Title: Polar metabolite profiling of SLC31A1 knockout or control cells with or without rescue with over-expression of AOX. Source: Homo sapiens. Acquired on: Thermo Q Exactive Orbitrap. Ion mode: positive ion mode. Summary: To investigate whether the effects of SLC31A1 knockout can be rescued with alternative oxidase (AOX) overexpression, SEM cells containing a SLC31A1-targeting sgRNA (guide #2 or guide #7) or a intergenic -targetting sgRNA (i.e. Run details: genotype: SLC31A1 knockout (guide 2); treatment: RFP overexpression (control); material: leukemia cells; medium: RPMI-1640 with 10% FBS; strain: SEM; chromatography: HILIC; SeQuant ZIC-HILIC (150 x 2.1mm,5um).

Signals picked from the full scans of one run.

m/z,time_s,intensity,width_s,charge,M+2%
848.711,1079,3.0e5,18,-,-
561.826,1079,3.0e5,20,-,-
970.740,1079,3.0e5,18,-,-
824.761,1079,2.7e5,22,-,-
234.823,1079,2.7e5,25,-,-
659.774,1079,2.7e5,18,1,-
709.778,1079,2.5e5,22,-,-
972.714,1079,2.3e5,25,-,-
274.790,1079,2.0e5,22,-,-
805.755,1079,1.9e5,19,-,-
70.315,1079,1.9e5,26,-,-
302.904,1079,1.9e5,21,-,-
700.762,1079,1.8e5,15,-,-
843.294,1079,1.6e5,23,-,-
980.261,1079,1.4e5,10,-,-
908.740,1079,1.4e5,9,-,-
82.089,1079,1.4e5,15,-,-
789.814,1079,1.4e5,21,-,-
130.159,1079,1.2e5,13,-,-
172.152,1079,1.1e5,109,-,-
274.923,1081,4.1e5,28,-,-
381.903,1081,3.4e5,25,-,-
356.912,1081,3.4e5,26,-,-
823.290,1081,3.1e5,9,2,-
526.831,1081,2.4e5,22,-,-
298.921,1081,2.3e5,23,-,-
594.832,1081,2.2e5,23,-,-
104.992,1081,1.8e5,28,-,-
740.811,1081,1.8e5,20,-,-
234.937,1081,1.7e5,10,-,-
812.799,1081,1.6e5,12,-,-
275.028,1081,1.5e5,10,-,-
831.808,1081,1.0e5,10,-,-
896.280,1082,2.7e5,20,-,-
123.055,1082,2.5e5,15,-,-
531.832,1082,2.3e5,25,-,-
705.832,1082,2.3e5,22,-,-
939.745,1082,2.2e5,23,-,-
235.011,1082,2.1e5,12,-,-
128.941,1082,2.1e5,25,-,-
79.647,1082,1.7e5,16,-,-
697.315,1082,1.7e5,16,-,-
981.735,1082,1.7e5,13,-,-
528.852,1082,1.7e5,9,-,-
217.104,1082,1.6e5,19,-,-
824.795,1082,1.6e5,13,-,-
382.903,1082,1.5e5,25,-,-
128.934,1082,1.4e5,28,-,-
128.928,1082,1.2e5,19,-,-
226.905,1082,1.1e5,15,-,-
74.096,1084,2.7e5,100,-,-
761.787,1084,1.6e5,26,-,-
248.931,1084,1.4e5,28,-,-
189.196,1084,8.8e4,18,-,-
539.847,1085,3.1e5,12,-,-
173.201,1085,1.8e5,123,-,-
770.806,1085,1.5e5,7,-,-
616.810,1085,1.5e5,22,-,-
168.888,1085,1.2e5,18,-,-
420.317,1085,9.7e4,21,-,-
208.154,1085,7.5e4,15,-,-
292.908,1087,1.4e5,38,-,-
101.060,1087,1.2e5,89,-,-
128.939,1088,3.1e5,31,-,-
89.107,1089,1.3e5,25,-,-
433.330,1089,8.3e4,113,-,-
425.286,1089,8.2e4,7,-,-
202.180,1089,8.1e4,13,-,-
175.090,1089,6.6e4,15,-,-
777.789,1089,5.6e4,10,-,-
186.912,1089,5.4e4,12,-,-
170.096,1091,1.2e5,120,-,-
128.143,1091,8.6e4,12,-,-
122.096,1091,5.4e4,58,-,-
128.931,1091,4.9e4,10,-,-
128.913,1092,3.5e5,9,-,-
652.764,1092,1.7e5,13,-,-
194.118,1092,1.1e5,111,-,-
861.773,1092,1.1e5,7,-,-
234.819,1092,8.9e4,13,-,-
296.130,1092,6.1e4,22,-,-
96.044,1092,6.0e4,19,-,-
234.077,1092,5.0e4,18,-,-
630.781,1094,2.9e5,10,-,-
123.055,1094,2.1e5,9,-,-
922.745,1094,1.7e5,10,-,-
754.776,1094,1.6e5,10,-,-
186.944,1094,1.4e5,19,-,-
820.726,1094,1.2e5,10,-,-
715.792,1094,8.7e4,10,-,-
104.071,1094,8.6e4,113,-,-
662.814,1094,6.3e4,9,-,-
331.001,1094,4.4e4,16,-,-
608.802,1095,2.5e5,13,-,-
692.778,1095,2.2e5,13,-,-
436.839,1095,2.0e5,9,-,-
900.762,1095,1.3e5,10,-,-
128.968,1095,1.3e5,6,-,-
146.931,1095,1.3e5,9,-,-
736.744,1095,1.1e5,15,-,-
199.181,1095,1.1e5,118,-,-
788.782,1095,9.7e4,7,-,-
860.740,1095,9.1e4,9,-,-
414.005,1095,8.7e4,117,-,-
100.112,1095,8.5e4,53,-,-
420.331,1095,7.7e4,94,-,-
213.160,1095,7.5e4,111,-,-
944.721,1095,7.5e4,7,-,-
842.704,1095,6.1e4,13,-,-
81.045,1095,5.8e4,32,-,-
420.853,1095,5.5e4,13,-,-
586.819,1097,2.9e5,13,-,-
546.803,1097,2.5e5,13,-,-
608.776,1097,2.1e5,10,-,-
674.740,1097,2.1e5,9,-,-
714.762,1097,1.9e5,12,-,-
816.780,1097,1.5e5,12,-,-
838.757,1097,1.2e5,13,-,-
798.741,1097,9.8e4,15,-,-
171.138,1097,9.2e4,113,-,-
984.743,1097,9.1e4,9,-,-
776.759,1097,8.2e4,13,-,-
780.705,1097,7.0e4,10,-,-
880.750,1097,6.9e4,6,-,-
882.729,1097,3.3e4,7,-,-
396.872,1098,4.0e5,16,-,-
564.836,1098,3.7e5,10,-,-
524.820,1098,3.2e5,15,-,-
648.817,1098,3.2e5,13,-,-
670.800,1098,2.8e5,15,-,-
732.799,1098,2.3e5,13,-,-
330.876,1098,2.0e5,15,-,-
710.815,1098,1.4e5,16,-,-
626.834,1098,1.3e5,16,-,-
329.004,1098,1.1e5,111,-,-
938.720,1098,6.9e4,8,-,-
190.050,1098,6.4e4,108,-,-
482.855,1098,6.0e4,6,-,-
149.071,1098,4.0e4,104,-,-
228.909,1100,4.1e5,20,-,-
144.933,1100,3.0e5,18,-,-
144.921,1100,2.6e5,9,-,-
584.756,1100,2.6e5,14,-,-
414.819,1100,1.4e5,17,-,-
624.771,1100,1.4e5,17,-,-
602.794,1100,1.3e5,15,-,-
646.754,1100,1.3e5,13,-,-
708.753,1100,1.2e5,12,-,-
668.738,1100,1.1e5,11,-,-
144.935,1100,1.1e5,15,-,-
690.715,1100,1.1e5,11,-,-
480.791,1100,9.6e4,15,-,-
770.750,1100,8.9e4,12,-,-
792.733,1100,7.6e4,9,-,-
374.891,1100,7.0e4,17,-,-
226.910,1100,5.7e4,16,-,-
814.718,1100,5.6e4,17,-,-
458.874,1100,5.5e4,12,-,-
112.039,1100,4.7e4,71,-,-
129.066,1100,3.9e4,30,-,-
174.076,1100,3.4e4,101,-,-
518.786,1101,3.3e5,11,-,-
456.811,1101,3.1e5,12,-,-
496.830,1101,2.9e5,24,-,-
558.828,1101,2.5e5,17,-,-
374.826,1101,2.1e5,18,-,-
686.771,1101,1.8e5,14,-,-
664.791,1101,1.5e5,18,-,-
562.773,1101,1.4e5,14,-,-
730.737,1101,1.2e5,9,-,-
290.910,1101,1.1e5,17,-,-
624.746,1101,8.8e4,11,-,-
336.871,1101,7.9e4,19,-,-
832.754,1101,7.2e4,18,-,-
684.708,1101,6.3e4,26,-,-
746.711,1101,6.3e4,12,-,-
266.923,1101,5.8e4,9,-,-
836.696,1101,5.5e4,12,-,-
640.720,1101,5.4e4,29,-,-
390.865,1101,5.2e4,14,-,-
520.784,1101,5.2e4,9,-,-
706.690,1101,5.2e4,12,-,-
752.715,1101,5.0e4,11,-,-
500.869,1101,4.3e4,37,-,-
830.693,1101,4.2e4,9,-,-
452.814,1101,4.2e4,14,-,-
434.829,1103,3.4e5,17,-,-
144.922,1103,3.1e5,27,-,-
518.812,1103,2.3e5,18,-,-
540.795,1103,1.7e5,12,-,-
580.811,1103,1.6e5,15,-,-
534.761,1103,1.5e5,26,-,-
702.745,1103,1.3e5,29,-,-
160.893,1103,1.1e5,5,-,-
144.880,1103,1.0e5,33,-,-
144.973,1103,9.9e4,12,-,-
786.725,1103,8.8e4,14,-,-
160.907,1103,8.5e4,17,-,-
726.789,1103,6.1e4,15,-,-
970.659,1103,5.9e4,21,-,-
